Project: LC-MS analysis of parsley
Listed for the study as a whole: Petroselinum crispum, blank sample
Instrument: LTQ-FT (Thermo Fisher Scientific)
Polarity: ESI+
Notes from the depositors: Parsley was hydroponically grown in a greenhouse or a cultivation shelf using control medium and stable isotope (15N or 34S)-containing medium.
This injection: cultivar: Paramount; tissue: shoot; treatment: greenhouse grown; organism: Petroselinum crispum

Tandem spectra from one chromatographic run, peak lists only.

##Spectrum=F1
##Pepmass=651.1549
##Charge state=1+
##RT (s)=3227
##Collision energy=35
271.0717 : 100%, 520.2001 : 91%, 272.0868 : 86%, 519.0792 : 26%
566.0776 : 9%, 434.1222 : 6%, 404.2094 : 4%, 476.0562 : 4%
433.1005 : 4%, 403.0935 : 3%, 565.0529 : 2%, 634.2167 : 2%
502.2195 : 2%
END

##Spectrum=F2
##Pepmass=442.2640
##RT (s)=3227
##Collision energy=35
424.2871 : 100%, 425.2170 : 82%, 406.1809 : 41%, 428.2467 : 33%
347.3739 : 32%, 396.2499 : 31%, 263.2105 : 31%, 169.0082 : 31%
294.9457 : 27%, 303.1397 : 24%, 364.4249 : 23%, 261.1517 : 21%
212.2239 : 21%, 369.0836 : 20%, 383.2030 : 20%, 308.2054 : 20%
309.2961 : 20%, 252.1425 : 19%
END

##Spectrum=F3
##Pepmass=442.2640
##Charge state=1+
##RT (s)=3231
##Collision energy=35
424.2473 : 100%, 425.1454 : 73%, 383.0235 : 47%, 396.2493 : 41%
398.1428 : 38%, 423.2251 : 33%, 414.3305 : 30%, 419.8440 : 27%
367.8736 : 27%, 397.4780 : 24%, 302.2368 : 24%, 363.3381 : 20%
339.2376 : 19%, 377.3984 : 19%, 341.0598 : 18%, 381.2157 : 17%
283.8760 : 16%, 162.9094 : 15%
END

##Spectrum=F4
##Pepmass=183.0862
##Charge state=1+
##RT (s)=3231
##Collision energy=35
164.9398 : 100%, 146.9680 : 48%, 136.9938 : 16%, 129.0087 : 8%
142.0215 : 4%, 68.9463 : 3%, 110.9524 : 3%
END

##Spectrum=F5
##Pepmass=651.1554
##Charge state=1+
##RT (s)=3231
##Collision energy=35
271.0944 : 100%, 520.1108 : 97%, 272.0468 : 92%, 519.0662 : 36%
566.0446 : 8%, 434.1241 : 7%, 476.1035 : 4%, 634.0701 : 3%
403.1069 : 3%, 433.0639 : 3%, 565.0485 : 2%, 475.0959 : 2%
313.0656 : 2%, 314.1502 : 2%
END

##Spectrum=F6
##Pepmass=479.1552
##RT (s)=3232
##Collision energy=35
461.1664 : 100%, 449.1981 : 49%, 331.2768 : 35%, 347.2422 : 30%
369.2939 : 24%, 435.2303 : 20%, 255.0795 : 19%, 433.1985 : 17%
265.0102 : 16%, 317.0178 : 15%, 345.2068 : 13%, 402.0132 : 13%
461.7823 : 13%, 419.2447 : 13%, 299.8969 : 13%, 292.8807 : 12%
421.4222 : 12%, 452.2497 : 11%
END

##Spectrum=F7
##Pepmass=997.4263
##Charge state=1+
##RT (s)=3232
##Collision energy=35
835.2422 : 100%, 433.0623 : 57%, 673.3580 : 31%, 865.0476 : 29%
953.6425 : 12%, 414.8740 : 11%, 817.4070 : 9%, 964.9530 : 8%
457.3771 : 8%, 641.2679 : 7%, 616.2921 : 7%, 911.4282 : 6%
288.3066 : 6%, 349.3865 : 5%, 903.5610 : 5%, 954.3068 : 4%
475.0251 : 4%, 952.6844 : 3%
END

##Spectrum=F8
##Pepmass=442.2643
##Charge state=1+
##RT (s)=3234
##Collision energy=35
424.3716 : 100%, 396.1449 : 18%, 385.0800 : 14%, 295.1763 : 12%
414.4374 : 10%, 285.1277 : 10%, 296.2760 : 9%, 374.6929 : 9%
425.1676 : 8%, 427.3401 : 8%, 423.2152 : 7%, 293.2356 : 7%
319.3227 : 5%, 406.4209 : 5%, 245.2227 : 5%, 284.3091 : 5%
228.1255 : 5%, 370.8795 : 4%
END

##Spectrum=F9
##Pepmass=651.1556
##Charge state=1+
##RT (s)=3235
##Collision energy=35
271.0228 : 100%, 520.1548 : 94%, 272.0542 : 92%, 519.0784 : 28%
566.1155 : 10%, 434.1120 : 7%, 476.2001 : 4%, 433.0494 : 3%
404.2006 : 3%, 475.2282 : 2%, 403.0715 : 2%
END

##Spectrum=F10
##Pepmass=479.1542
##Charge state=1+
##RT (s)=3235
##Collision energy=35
435.1783 : 100%, 461.1290 : 85%, 347.1262 : 53%, 449.0838 : 40%
442.8320 : 33%, 374.7950 : 32%, 434.4192 : 30%, 419.3290 : 30%
390.8841 : 22%, 462.3712 : 18%, 157.0028 : 17%, 423.4328 : 16%
233.2192 : 16%, 357.0096 : 15%, 371.0433 : 15%, 274.9833 : 14%
335.3040 : 14%, 463.1161 : 13%
END

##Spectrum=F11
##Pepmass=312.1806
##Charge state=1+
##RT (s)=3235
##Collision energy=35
137.0225 : 100%, 284.2531 : 42%, 176.0453 : 38%, 252.1686 : 25%
139.9623 : 20%, 157.9331 : 14%, 95.0134 : 12%, 238.1371 : 11%
128.0047 : 7%, 294.1929 : 5%, 266.1298 : 4%, 256.2107 : 4%
220.2033 : 3%, 121.9743 : 3%, 224.1783 : 3%, 110.0376 : 2%
END

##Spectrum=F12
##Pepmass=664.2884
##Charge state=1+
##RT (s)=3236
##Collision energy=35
535.1961 : 100%, 517.2414 : 60%, 646.3613 : 44%, 589.3745 : 23%
628.3215 : 13%, 571.4158 : 12%, 353.1354 : 11%, 499.2667 : 11%
371.2223 : 8%, 645.6658 : 8%, 207.0906 : 6%, 482.0237 : 5%
315.1788 : 4%, 419.1783 : 3%, 442.2252 : 3%, 389.1215 : 2%
414.1351 : 2%
END

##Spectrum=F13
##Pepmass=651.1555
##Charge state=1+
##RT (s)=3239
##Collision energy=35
271.0869 : 100%, 519.1403 : 63%, 565.1193 : 6%, 433.0491 : 6%
475.1980 : 4%, 403.0967 : 2%
END

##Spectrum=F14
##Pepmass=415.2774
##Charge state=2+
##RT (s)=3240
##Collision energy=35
402.1693 : 100%, 446.2857 : 82%, 432.2874 : 61%, 358.2919 : 43%
490.3324 : 35%, 476.3071 : 35%, 397.1483 : 31%, 133.0478 : 25%
367.1011 : 25%, 323.0108 : 25%, 388.2843 : 21%, 265.2546 : 21%
353.0027 : 21%, 177.1083 : 19%, 309.1658 : 17%, 455.1139 : 16%
327.1668 : 13%, 220.9874 : 13%
END

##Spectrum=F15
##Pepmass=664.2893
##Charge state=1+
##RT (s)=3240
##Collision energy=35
535.2175 : 100%, 517.2415 : 71%, 646.2369 : 58%, 589.3328 : 27%
353.2313 : 14%, 499.3571 : 12%, 371.2549 : 11%, 571.4001 : 11%
628.4839 : 10%, 207.1239 : 7%, 315.0977 : 5%, 413.9785 : 4%
419.2199 : 4%, 482.2574 : 3%, 442.0494 : 3%, 627.8343 : 3%
407.2155 : 3%, 389.1176 : 2%
END

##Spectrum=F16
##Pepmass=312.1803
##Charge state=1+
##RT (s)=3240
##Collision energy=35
137.0441 : 100%, 284.1243 : 52%, 175.9651 : 43%, 252.1093 : 32%
139.9180 : 21%, 157.9774 : 17%, 94.9849 : 10%, 238.0383 : 9%
294.2406 : 8%, 266.1303 : 7%, 127.9611 : 6%, 220.2048 : 5%
256.0818 : 4%, 121.9446 : 4%, 224.1768 : 3%, 250.2579 : 2%
END

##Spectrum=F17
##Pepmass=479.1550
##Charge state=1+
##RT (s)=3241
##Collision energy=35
460.5374 : 100%, 435.2813 : 76%, 436.1203 : 71%, 303.0137 : 53%
345.1652 : 50%, 461.2599 : 48%, 301.0799 : 48%, 451.3522 : 44%
469.8277 : 41%, 470.4577 : 41%, 429.2451 : 40%, 187.1735 : 38%
280.1435 : 36%, 355.2472 : 31%, 183.0334 : 29%, 449.2653 : 29%
421.6542 : 28%, 420.3608 : 26%
END

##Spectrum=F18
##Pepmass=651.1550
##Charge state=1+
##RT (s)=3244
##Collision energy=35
271.0485 : 100%, 519.1365 : 59%, 433.1035 : 5%, 565.0096 : 5%
475.1643 : 3%, 403.2021 : 3%
END

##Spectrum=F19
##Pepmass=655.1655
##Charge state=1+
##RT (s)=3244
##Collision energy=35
368.9702 : 100%, 287.0366 : 94%, 207.0201 : 84%, 637.0641 : 17%
329.1780 : 17%, 449.2386 : 8%, 395.1272 : 5%, 351.0110 : 5%
522.1135 : 4%, 491.1404 : 4%, 271.1473 : 4%, 272.1933 : 3%
431.2122 : 3%, 273.1237 : 3%, 333.1230 : 2%, 290.9993 : 2%
END

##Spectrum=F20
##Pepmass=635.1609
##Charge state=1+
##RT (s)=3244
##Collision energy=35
255.0329 : 100%, 503.1160 : 99%, 301.0649 : 29%, 549.1083 : 6%
387.1262 : 5%, 617.2059 : 4%, 417.1250 : 3%, 616.4291 : 2%
286.1182 : 2%
END

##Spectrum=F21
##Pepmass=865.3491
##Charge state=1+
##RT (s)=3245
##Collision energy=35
271.0946 : 100%, 433.0633 : 74%, 703.2842 : 18%, 519.1924 : 8%
847.1055 : 7%, 415.2173 : 5%, 397.2374 : 5%, 337.1807 : 3%
685.2884 : 3%, 313.1785 : 2%, 667.3524 : 2%, 702.6657 : 2%
END

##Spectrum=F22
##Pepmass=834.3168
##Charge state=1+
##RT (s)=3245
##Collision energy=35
453.1608 : 100%, 471.3090 : 75%, 488.9886 : 75%, 635.2496 : 32%
309.1309 : 31%, 435.3212 : 21%, 617.1865 : 18%, 599.1290 : 16%
470.5583 : 15%, 327.2342 : 15%, 652.9073 : 14%, 563.1905 : 11%
816.2734 : 9%, 271.2709 : 8%, 387.3110 : 7%, 519.2549 : 6%
802.2372 : 6%, 790.3021 : 5%
END

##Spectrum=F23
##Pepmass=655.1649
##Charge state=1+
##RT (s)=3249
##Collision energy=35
369.1107 : 100%, 287.1082 : 97%, 207.0318 : 81%, 329.0570 : 17%
637.1555 : 10%, 449.1837 : 7%, 351.0594 : 6%, 395.2107 : 5%
431.2625 : 4%, 517.2253 : 3%
END

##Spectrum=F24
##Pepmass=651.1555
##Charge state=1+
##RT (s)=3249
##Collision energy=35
271.0720 : 100%, 519.0590 : 62%, 565.0436 : 6%, 433.0414 : 5%
475.1884 : 3%, 403.2096 : 3%
END

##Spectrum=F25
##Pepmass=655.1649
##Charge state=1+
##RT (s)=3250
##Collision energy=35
638.1630 : 100%, 207.0272 : 98%, 287.1833 : 88%, 369.1245 : 68%
370.0821 : 66%, 288.0947 : 55%, 208.0433 : 55%, 329.1203 : 46%
330.1185 : 32%, 450.2289 : 22%, 396.1265 : 18%, 518.0527 : 18%
449.0274 : 12%, 620.1782 : 12%, 432.1225 : 12%, 395.1412 : 10%
558.3591 : 6%, 354.2858 : 6%
END

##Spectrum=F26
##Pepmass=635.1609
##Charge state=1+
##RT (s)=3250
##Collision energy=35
503.0378 : 100%, 255.0318 : 98%, 301.0267 : 31%, 387.1870 : 11%
548.9444 : 4%, 617.2253 : 3%, 417.1562 : 3%, 297.1798 : 3%
286.0900 : 3%, 616.2377 : 2%
END

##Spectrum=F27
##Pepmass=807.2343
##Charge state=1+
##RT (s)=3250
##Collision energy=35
519.1085 : 100%, 271.0573 : 85%, 433.0526 : 10%, 520.1362 : 7%
559.1991 : 5%, 475.1433 : 3%, 501.1146 : 3%, 789.2281 : 3%
721.1009 : 3%, 272.1406 : 2%
END

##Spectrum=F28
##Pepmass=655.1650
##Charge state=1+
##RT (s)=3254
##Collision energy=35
287.0570 : 100%, 369.0123 : 95%, 207.0533 : 88%, 329.1470 : 17%
637.0443 : 12%, 449.2059 : 7%, 395.0872 : 6%, 351.0795 : 5%
431.1323 : 3%, 353.2025 : 2%, 333.1221 : 2%
END

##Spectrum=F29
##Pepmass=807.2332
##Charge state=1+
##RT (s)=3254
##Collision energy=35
519.1014 : 100%, 271.0631 : 85%, 433.0530 : 11%, 559.3019 : 6%
475.1393 : 3%, 501.1628 : 2%, 789.2496 : 2%
END

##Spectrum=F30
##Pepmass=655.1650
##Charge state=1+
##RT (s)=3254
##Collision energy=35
207.1015 : 100%, 287.2001 : 81%, 638.0494 : 65%, 288.1980 : 54%
370.0801 : 52%, 208.1112 : 49%, 369.0904 : 43%, 329.0905 : 31%
330.2344 : 30%, 396.1415 : 21%, 518.2070 : 15%, 620.3107 : 12%
450.1163 : 11%, 414.2402 : 10%, 602.2696 : 10%, 432.3600 : 8%
449.2562 : 8%, 492.1995 : 6%
END

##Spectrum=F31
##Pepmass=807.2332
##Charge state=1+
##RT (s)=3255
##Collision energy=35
520.1014 : 100%, 271.0373 : 88%, 519.0883 : 67%, 272.0906 : 50%
560.1810 : 9%, 433.1664 : 8%, 434.0938 : 6%, 559.2754 : 6%
790.1912 : 5%, 475.1959 : 3%, 502.2302 : 3%, 722.2125 : 3%
542.1448 : 3%, 476.2254 : 2%, 501.2092 : 2%
END

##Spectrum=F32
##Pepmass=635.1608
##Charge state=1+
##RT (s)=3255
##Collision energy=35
503.0362 : 100%, 255.0548 : 94%, 301.1646 : 23%, 271.1338 : 12%
387.0853 : 11%, 549.1740 : 3%, 297.1266 : 3%, 433.0824 : 2%
617.3403 : 2%
END

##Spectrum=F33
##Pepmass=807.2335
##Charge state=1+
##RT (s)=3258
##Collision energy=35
519.0739 : 100%, 271.0700 : 82%, 433.1231 : 9%, 559.1607 : 5%
501.1245 : 3%, 475.2114 : 3%, 721.1472 : 2%
END

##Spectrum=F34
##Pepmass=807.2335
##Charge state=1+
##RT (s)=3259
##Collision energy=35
520.1149 : 100%, 271.0914 : 82%, 519.1161 : 61%, 272.0853 : 51%
560.2549 : 9%, 434.0906 : 8%, 433.0011 : 5%, 559.5008 : 5%
790.1462 : 4%, 502.1138 : 3%, 542.2825 : 3%, 722.0224 : 2%
476.2820 : 2%, 475.1459 : 2%
END

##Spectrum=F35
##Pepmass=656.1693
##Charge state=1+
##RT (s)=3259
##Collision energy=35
207.0259 : 100%, 287.1176 : 89%, 370.0924 : 75%, 637.9476 : 65%
208.1086 : 61%, 288.0153 : 58%, 369.3107 : 55%, 329.1237 : 35%
330.1300 : 26%, 396.2104 : 21%, 518.1043 : 15%, 432.1672 : 12%
394.9909 : 9%, 450.1653 : 9%, 352.0754 : 8%, 620.1561 : 8%
413.9952 : 6%, 492.0759 : 6%
END

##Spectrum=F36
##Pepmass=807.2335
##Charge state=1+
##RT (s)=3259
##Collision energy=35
271.0731 : 100%, 521.1345 : 92%, 520.1542 : 87%, 272.0568 : 68%
519.0378 : 55%, 273.1240 : 34%, 435.1376 : 9%, 561.2228 : 9%
433.0336 : 7%, 434.0043 : 7%, 560.1857 : 7%, 559.3159 : 5%
791.0965 : 4%, 503.1252 : 4%, 723.1935 : 4%, 477.1254 : 4%
476.1280 : 4%, 543.2898 : 3%
END

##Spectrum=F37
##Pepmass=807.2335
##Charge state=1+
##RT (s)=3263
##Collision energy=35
520.1069 : 100%, 271.0464 : 79%, 519.0745 : 61%, 272.1554 : 48%
560.2326 : 8%, 433.0526 : 6%, 434.1519 : 5%, 559.1674 : 5%
790.2235 : 4%, 502.1333 : 3%, 476.1578 : 2%
END

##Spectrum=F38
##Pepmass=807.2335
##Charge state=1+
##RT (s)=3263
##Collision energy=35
521.1915 : 100%, 271.0756 : 83%, 520.1340 : 65%, 272.1145 : 53%
519.1071 : 39%, 273.1681 : 31%, 561.2126 : 9%, 434.1586 : 7%
435.2222 : 6%, 791.2568 : 6%, 723.0220 : 5%, 433.1003 : 5%
560.2182 : 5%, 476.4672 : 3%, 503.2476 : 3%, 477.2337 : 3%
END

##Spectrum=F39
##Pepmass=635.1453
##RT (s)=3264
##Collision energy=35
271.0881 : 100%, 503.0347 : 17%, 433.0262 : 16%, 255.0450 : 16%
301.1304 : 4%, 473.1250 : 2%
END

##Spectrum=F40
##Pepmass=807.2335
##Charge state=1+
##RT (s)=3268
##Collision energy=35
521.1810 : 100%, 271.0297 : 99%, 520.1349 : 85%, 272.1320 : 73%
519.0443 : 58%, 273.1272 : 30%, 434.0562 : 8%, 435.1095 : 7%
561.2556 : 7%, 560.1918 : 6%, 791.2242 : 6%, 433.0929 : 6%
723.1513 : 4%, 477.1424 : 3%, 476.2139 : 3%, 503.1723 : 3%
502.1733 : 3%, 559.1536 : 2%
END

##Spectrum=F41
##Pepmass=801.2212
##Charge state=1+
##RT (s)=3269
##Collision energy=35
301.0954 : 100%, 286.1224 : 8%, 783.2414 : 7%
END

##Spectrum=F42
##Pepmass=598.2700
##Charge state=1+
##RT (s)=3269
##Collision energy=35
388.8805 : 100%, 387.0755 : 96%, 424.8361 : 89%, 407.0794 : 89%
369.1451 : 69%, 230.9506 : 68%, 248.8562 : 66%, 351.2202 : 48%
406.4073 : 42%, 303.0181 : 38%, 265.1565 : 24%, 247.1509 : 18%
580.1271 : 14%, 405.0679 : 14%, 320.8183 : 13%, 325.1250 : 13%
212.8631 : 11%, 371.1999 : 10%
END

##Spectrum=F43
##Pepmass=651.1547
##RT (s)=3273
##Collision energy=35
271.0776 : 100%, 519.0322 : 64%, 565.0371 : 6%, 433.0594 : 5%
475.0646 : 3%, 633.1387 : 2%, 403.2236 : 2%
END

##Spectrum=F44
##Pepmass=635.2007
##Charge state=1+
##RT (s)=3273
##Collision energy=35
271.0966 : 100%, 432.9979 : 16%, 255.0425 : 8%, 503.0884 : 7%
301.1655 : 2%, 473.1415 : 2%
END

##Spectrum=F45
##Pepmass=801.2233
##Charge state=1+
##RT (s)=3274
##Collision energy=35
301.0734 : 100%, 286.1029 : 10%, 783.2734 : 8%
END

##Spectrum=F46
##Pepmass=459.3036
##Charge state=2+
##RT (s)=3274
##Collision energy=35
402.3460 : 100%, 446.2974 : 93%, 490.4061 : 90%, 534.4207 : 65%
441.3861 : 54%, 415.3291 : 43%, 520.2310 : 42%, 476.3698 : 40%
432.3387 : 35%, 410.9543 : 33%, 499.1136 : 32%, 177.0364 : 27%
308.9822 : 23%, 380.9094 : 23%, 425.1265 : 22%, 442.2706 : 22%
371.2812 : 20%, 353.3500 : 18%
END

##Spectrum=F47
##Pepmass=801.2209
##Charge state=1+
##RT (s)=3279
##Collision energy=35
301.0967 : 100%, 286.1643 : 9%, 783.3389 : 7%, 258.1345 : 2%
END

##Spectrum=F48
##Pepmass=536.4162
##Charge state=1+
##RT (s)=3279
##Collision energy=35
374.3860 : 100%, 518.3994 : 13%, 500.3876 : 11%, 482.4102 : 6%
440.3780 : 4%, 416.4321 : 3%, 464.4036 : 2%, 452.3825 : 2%
END

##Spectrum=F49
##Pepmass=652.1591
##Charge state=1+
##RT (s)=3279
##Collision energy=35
271.0863 : 100%, 272.0747 : 90%, 520.1168 : 75%, 519.2375 : 45%
566.1910 : 7%, 634.3680 : 7%, 434.2012 : 5%, 433.1420 : 5%
633.5815 : 4%, 476.0611 : 4%, 404.3502 : 3%, 565.3005 : 3%
475.1126 : 2%
END

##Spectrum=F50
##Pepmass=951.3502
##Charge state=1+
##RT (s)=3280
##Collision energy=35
933.2700 : 100%, 519.0594 : 59%, 271.0424 : 23%, 775.1432 : 14%
932.5871 : 8%, 789.3126 : 7%, 591.2744 : 6%, 771.4748 : 4%
681.2718 : 4%, 822.3046 : 4%, 603.2691 : 3%, 272.3251 : 3%
804.5314 : 3%, 733.2781 : 2%, 845.5213 : 2%, 519.6954 : 2%
433.2990 : 2%, 549.2755 : 2%
END

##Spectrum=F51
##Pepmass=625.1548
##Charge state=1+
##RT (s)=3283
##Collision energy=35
287.0787 : 100%, 339.0204 : 80%, 176.9852 : 29%, 329.1256 : 28%
607.0146 : 18%, 395.1209 : 10%, 321.0849 : 3%, 353.1371 : 2%
589.0223 : 2%, 431.2312 : 2%, 413.0930 : 2%
END

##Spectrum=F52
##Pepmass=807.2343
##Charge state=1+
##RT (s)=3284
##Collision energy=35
271.1022 : 100%, 519.0816 : 99%, 559.3176 : 13%, 433.1175 : 5%
541.2587 : 3%, 789.1380 : 2%, 475.0081 : 2%
END

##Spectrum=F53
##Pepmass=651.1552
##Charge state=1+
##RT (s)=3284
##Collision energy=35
271.0682 : 100%, 519.1077 : 61%, 565.0682 : 5%, 433.1787 : 4%
475.1377 : 3%, 633.2623 : 2%, 403.1973 : 2%
END

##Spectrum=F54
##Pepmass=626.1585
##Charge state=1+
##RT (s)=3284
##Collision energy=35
608.0587 : 100%, 330.1490 : 48%, 329.1702 : 37%, 450.2795 : 35%
288.0640 : 32%, 287.0070 : 27%, 340.2001 : 22%, 176.9590 : 21%
432.2119 : 21%, 395.1985 : 20%, 396.1780 : 19%, 339.3522 : 17%
178.0271 : 14%, 414.2095 : 13%, 590.0959 : 12%, 488.1795 : 12%
572.1871 : 9%, 582.3624 : 8%
END

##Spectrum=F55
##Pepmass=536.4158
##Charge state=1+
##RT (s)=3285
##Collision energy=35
374.3980 : 100%, 356.4067 : 17%, 518.4118 : 13%, 500.4012 : 11%
482.4340 : 6%, 440.4627 : 4%, 416.3735 : 3%, 452.5108 : 3%
464.4296 : 2%
END

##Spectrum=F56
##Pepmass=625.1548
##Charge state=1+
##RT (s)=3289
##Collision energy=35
287.0829 : 100%, 339.0602 : 77%, 329.0969 : 27%, 176.9965 : 26%
607.0727 : 15%, 395.1506 : 8%, 487.1838 : 3%, 321.1038 : 3%
413.0826 : 3%, 589.1343 : 3%
END

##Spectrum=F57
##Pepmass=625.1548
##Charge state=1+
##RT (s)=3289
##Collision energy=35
287.1223 : 100%, 288.1571 : 85%, 339.0547 : 72%, 340.0380 : 71%
608.1514 : 69%, 330.0957 : 62%, 329.0618 : 47%, 177.0459 : 44%
396.1605 : 27%, 178.0535 : 19%, 395.1605 : 15%, 590.1881 : 14%
450.2551 : 10%, 488.3669 : 9%, 414.3141 : 8%, 572.1048 : 7%
506.0676 : 7%, 321.2029 : 6%
END

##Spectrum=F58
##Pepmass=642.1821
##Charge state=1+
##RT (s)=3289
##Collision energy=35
623.4826 : 100%, 624.3796 : 82%, 606.3236 : 59%, 479.4049 : 49%
560.6982 : 48%, 598.4268 : 35%, 567.9493 : 30%, 352.2617 : 27%
379.1282 : 24%, 461.3298 : 23%, 509.9644 : 22%, 609.8105 : 21%
625.4476 : 20%, 579.2063 : 18%, 244.0971 : 18%, 290.6811 : 16%
413.0829 : 14%, 548.1283 : 14%
END

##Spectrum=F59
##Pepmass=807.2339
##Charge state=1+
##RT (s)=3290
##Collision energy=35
271.0196 : 100%, 519.0504 : 81%, 559.0967 : 18%, 789.1740 : 3%
313.1000 : 3%, 433.0983 : 3%, 541.1667 : 2%
END

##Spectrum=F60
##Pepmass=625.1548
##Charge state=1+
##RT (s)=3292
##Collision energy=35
287.0861 : 100%, 339.0221 : 84%, 329.1187 : 30%, 177.0341 : 27%
607.0792 : 16%, 395.0575 : 8%, 431.2161 : 3%, 321.0787 : 2%
413.0875 : 2%, 589.1669 : 2%
END

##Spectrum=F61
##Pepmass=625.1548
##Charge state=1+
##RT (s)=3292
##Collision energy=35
329.1169 : 100%, 287.0678 : 93%, 339.1252 : 78%, 607.0628 : 55%
608.1518 : 51%, 176.9506 : 45%, 288.0100 : 40%, 395.1848 : 30%
330.1696 : 29%, 340.2156 : 27%, 396.1602 : 17%, 487.0696 : 11%
431.2567 : 11%, 413.1891 : 11%, 450.2076 : 11%, 178.0176 : 10%
488.1552 : 9%, 505.1889 : 9%
END

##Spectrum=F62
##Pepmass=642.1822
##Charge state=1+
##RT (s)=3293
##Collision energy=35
624.3753 : 100%, 610.0599 : 56%, 623.3154 : 48%, 570.2321 : 45%
606.3033 : 43%, 307.9998 : 36%, 385.2810 : 33%, 583.4289 : 32%
597.3425 : 32%, 422.1420 : 29%, 286.0831 : 28%, 417.2269 : 21%
555.5969 : 21%, 297.2780 : 20%, 283.3292 : 18%, 581.9391 : 18%
492.3028 : 16%, 625.4789 : 16%
END

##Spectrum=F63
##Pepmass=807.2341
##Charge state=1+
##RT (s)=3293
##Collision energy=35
271.0490 : 100%, 519.0330 : 88%, 559.1331 : 19%, 541.2391 : 3%
313.0993 : 3%, 433.1657 : 2%
END

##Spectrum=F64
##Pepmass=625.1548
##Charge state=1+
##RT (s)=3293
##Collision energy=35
288.0508 : 100%, 609.1367 : 98%, 287.0461 : 77%, 340.2761 : 64%
289.1110 : 50%, 331.2773 : 49%, 177.0126 : 43%, 339.1668 : 39%
341.2025 : 29%, 583.3514 : 20%, 495.2081 : 18%, 178.0192 : 17%
330.2285 : 17%, 329.1218 : 11%, 451.5312 : 11%, 610.4739 : 11%
590.8159 : 11%, 397.0854 : 11%
END

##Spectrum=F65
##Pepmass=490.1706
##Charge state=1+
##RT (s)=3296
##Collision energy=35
473.2700 : 100%, 309.1065 : 42%, 472.5338 : 29%, 147.0333 : 21%
247.1349 : 7%, 337.0897 : 6%, 175.1002 : 6%, 426.2479 : 5%
271.0656 : 5%, 423.8830 : 5%, 328.2357 : 4%, 454.4378 : 4%
389.4165 : 4%, 455.3693 : 3%, 158.0506 : 3%, 381.2682 : 3%
326.0573 : 3%, 458.7670 : 3%
END

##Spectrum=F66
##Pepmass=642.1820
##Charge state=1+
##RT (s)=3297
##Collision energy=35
624.4500 : 100%, 632.9096 : 89%, 623.6125 : 67%, 552.7184 : 47%
585.0793 : 45%, 610.4366 : 36%, 551.2292 : 27%, 422.2423 : 25%
606.0064 : 25%, 446.3318 : 25%, 576.2584 : 22%, 479.2029 : 20%
255.1640 : 20%, 219.0892 : 19%, 509.4464 : 17%, 587.8915 : 17%
295.2957 : 16%, 317.3206 : 16%
END

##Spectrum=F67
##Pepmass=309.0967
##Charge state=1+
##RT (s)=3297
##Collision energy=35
146.8996 : 100%, 291.0707 : 13%, 164.9214 : 6%
END

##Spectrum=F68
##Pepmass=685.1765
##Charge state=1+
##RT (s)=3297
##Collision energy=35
317.1254 : 100%, 271.0590 : 75%, 369.0236 : 72%, 207.0995 : 61%
359.1777 : 17%, 667.1339 : 10%, 433.0253 : 8%, 425.1295 : 5%
666.4708 : 5%, 479.1299 : 4%, 351.1516 : 4%, 461.1288 : 3%
302.0311 : 3%, 523.2610 : 3%
END

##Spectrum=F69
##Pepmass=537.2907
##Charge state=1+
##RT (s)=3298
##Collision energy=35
374.3500 : 100%, 375.3850 : 43%, 356.3048 : 18%, 518.4033 : 14%
519.2828 : 13%, 501.4352 : 10%, 500.5520 : 9%, 483.4578 : 6%
482.5522 : 4%, 416.1611 : 4%, 357.3262 : 4%, 338.2460 : 3%
440.6536 : 2%, 339.4031 : 2%
END

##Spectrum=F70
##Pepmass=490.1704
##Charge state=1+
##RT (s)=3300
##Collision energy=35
473.2740 : 100%, 309.1232 : 35%, 472.0244 : 34%, 147.0796 : 12%
462.2291 : 12%, 428.6552 : 8%, 353.1045 : 8%, 454.9301 : 8%
431.3967 : 8%, 416.2126 : 8%, 325.2343 : 7%, 446.1434 : 5%
459.1463 : 5%, 435.3430 : 4%, 426.1446 : 4%, 267.2260 : 4%
461.1652 : 4%, 444.3062 : 4%
END

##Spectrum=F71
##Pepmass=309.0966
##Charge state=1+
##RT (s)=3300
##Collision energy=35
146.9518 : 100%, 291.0826 : 12%, 164.9482 : 4%
END

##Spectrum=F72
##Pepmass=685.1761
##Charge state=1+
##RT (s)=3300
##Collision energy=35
317.0685 : 100%, 271.1182 : 74%, 369.0095 : 66%, 207.1329 : 63%
359.0438 : 17%, 433.1674 : 12%, 666.6724 : 7%, 351.1027 : 7%
667.2847 : 7%, 479.2569 : 6%, 425.1168 : 5%, 302.2498 : 5%
523.0132 : 3%, 461.1785 : 3%, 303.1752 : 2%, 648.2833 : 2%
END

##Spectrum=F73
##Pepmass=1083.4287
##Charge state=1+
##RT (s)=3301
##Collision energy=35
921.2166 : 100%, 519.1899 : 83%, 433.1447 : 22%, 673.4846 : 15%
1065.2432 : 12%, 835.1171 : 11%, 681.2821 : 11%, 655.3798 : 10%
1039.5021 : 8%, 349.0917 : 7%, 615.2378 : 6%, 903.2306 : 5%
367.1640 : 3%, 936.2086 : 3%, 403.0777 : 3%, 840.3706 : 3%
954.2704 : 3%, 597.3289 : 3%
END

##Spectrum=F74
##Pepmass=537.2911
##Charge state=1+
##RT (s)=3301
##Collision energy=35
374.4518 : 100%, 519.3596 : 15%, 501.5136 : 13%, 500.3945 : 11%
518.3472 : 6%, 289.1118 : 4%, 416.4738 : 3%, 268.7761 : 3%
337.1997 : 3%, 254.2336 : 3%, 440.4236 : 3%, 398.3986 : 3%
END
